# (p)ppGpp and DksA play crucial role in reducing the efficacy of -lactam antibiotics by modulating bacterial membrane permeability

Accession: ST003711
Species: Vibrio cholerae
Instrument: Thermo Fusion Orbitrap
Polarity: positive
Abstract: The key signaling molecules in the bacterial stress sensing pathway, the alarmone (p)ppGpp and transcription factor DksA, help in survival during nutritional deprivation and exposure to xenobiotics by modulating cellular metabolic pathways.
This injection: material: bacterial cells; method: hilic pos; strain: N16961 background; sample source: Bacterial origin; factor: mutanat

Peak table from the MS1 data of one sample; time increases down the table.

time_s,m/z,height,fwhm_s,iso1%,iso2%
227,730.0020,5.5e4,7,-,-
227,434.3126,5.2e4,9,-,-
227,304.2998,4.2e4,9,-,-
227,274.2741,3.6e4,7,-,-
227,739.9876,3.3e4,7,-,-
227,414.2153,2.4e4,27,-,-
227,79.9899,1.8e4,11,-,-
227,314.1809,7.7e3,7,-,-
227,300.2017,6.8e3,73,-,-
227,748.9346,5.9e3,14,-,-
227,273.1672,4.9e3,44,-,-
229,399.2603,1.3e4,21,-,-
229,364.1868,1.1e4,12,-,-
229,211.9945,8.0e3,16,-,-
229,463.2552,7.1e3,34,-,-
229,282.2793,6.5e3,76,-,-
229,439.2917,5.3e3,18,-,-
229,510.3275,4.8e3,41,-,-
229,166.0724,4.7e3,11,-,-
229,260.1428,4.3e3,30,-,-
231,796.7846,4.1e4,43,-,-
231,153.0538,2.1e4,20,-,-
231,801.7400,2.1e4,34,-,-
231,298.0969,2.0e4,105,-,-
231,227.9685,1.8e4,19,-,-
231,341.0621,1.5e4,16,-,-
231,210.1098,1.3e4,19,-,-
231,298.1148,1.3e4,25,-,-
231,118.1227,1.1e4,60,-,-
231,210.0622,8.8e3,14,-,-
231,413.8078,7.2e3,19,-,-
231,182.0785,7.1e3,16,-,-
231,291.0842,6.3e3,7,-,-
231,257.2476,5.4e3,25,-,-
231,197.1146,5.4e3,14,-,-
231,325.0882,5.1e3,11,-,-
231,334.1975,4.3e3,9,-,-
233,174.0387,4.7e4,16,-,-
233,303.1061,2.8e4,12,-,-
233,168.0516,1.8e4,18,-,-
